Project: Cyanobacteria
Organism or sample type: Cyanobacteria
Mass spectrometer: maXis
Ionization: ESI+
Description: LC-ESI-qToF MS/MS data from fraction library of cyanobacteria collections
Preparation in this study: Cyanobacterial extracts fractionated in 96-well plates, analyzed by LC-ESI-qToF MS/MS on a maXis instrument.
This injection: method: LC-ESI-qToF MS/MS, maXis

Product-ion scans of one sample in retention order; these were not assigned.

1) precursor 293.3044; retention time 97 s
274.2172 19
273.9375 14
273.2178 40
257.9038 14
249.1943 13
236.9785 13
233.1225 15
224.1511 13
216.9795 14
161.1379 17
160.1318 100
158.1130 17
142.1224 23
116.0781 12

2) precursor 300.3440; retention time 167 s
298.1233 38
283.0813 38
268.1516 37
263.7358 41
257.2524 69
240.9863 96
238.1187 36
223.1353 43
222.9742 37
221.1194 37
209.1503 43
162.9719 43
141.1457 41
140.1462 100

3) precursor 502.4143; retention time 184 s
441.2985 76
415.2617 52
401.2248 54
384.9841 48
373.2461 79
339.2455 77
312.0137 65
297.1923 59
287.2213 54
271.1710 49
258.1738 100
219.1497 57
216.1310 48
201.1312 49

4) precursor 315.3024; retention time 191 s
313.2071 100
267.1010 34
257.9736 37
254.1059 37
250.9377 35
240.9845 43
240.0673 37
236.1374 38
233.9136 35
200.7702 39
174.9009 34
172.0992 42
158.9650 70
153.9690 36

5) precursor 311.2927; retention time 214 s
309.1915 100
309.1665 80
289.9369 71
277.1821 98
268.9264 69
235.1062 86
233.0786 72
225.1161 83
223.1352 69
216.9841 75
198.0597 97
172.9887 91
149.0957 72
118.0204 72

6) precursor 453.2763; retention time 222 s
451.2887 88
387.2445 76
376.9496 80
373.2078 92
369.8443 96
365.1108 76
360.8991 90
352.9039 86
329.2209 82
327.1482 80
315.9984 100
295.1907 94
274.8903 96
257.1093 88

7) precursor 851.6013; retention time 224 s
849.2753 8
819.1455 8
812.2637 8
761.9293 8
703.8779 10
623.9405 9
621.8250 9
496.0847 8
454.6728 8
439.2004 17
438.2505 9
438.1942 42
437.1924 100
294.1288 8

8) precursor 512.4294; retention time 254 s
481.5271 62
478.9850 65
467.2865 76
442.9029 72
413.0316 62
358.9238 54
354.8791 56
330.9187 100
330.1844 62
316.2378 56
265.1007 72
224.1211 55
151.0610 75
145.0881 61

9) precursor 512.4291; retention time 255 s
470.1899 88
461.8826 77
460.9338 66
418.8914 100
399.2261 70
382.2011 57
369.1585 69
361.1496 62
347.2440 74
333.0249 58
331.1851 66
290.1516 61
264.1329 59
190.0971 58

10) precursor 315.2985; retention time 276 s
313.2051 100
313.1629 37
299.1948 29
279.8902 19
274.9655 22
272.2896 19
233.1530 19
225.0399 19
199.1124 24
163.1575 18
158.9583 20
146.0967 19
144.9925 19
71.9277 20

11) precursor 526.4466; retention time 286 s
524.2921 100
513.4193 70
488.9042 75
441.3513 61
437.9136 67
424.8999 60
397.2097 61
382.2717 63
306.1367 58
300.1677 67
239.0596 60
228.9369 63
223.1246 67
192.1081 78

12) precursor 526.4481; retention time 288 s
390.2363 95
361.2500 96
345.1989 59
344.1969 100
337.9928 65
314.1573 61
292.1346 71
276.1476 60
232.0906 63
223.1263 78
214.0816 65
188.0999 59
178.0826 58
122.0560 69
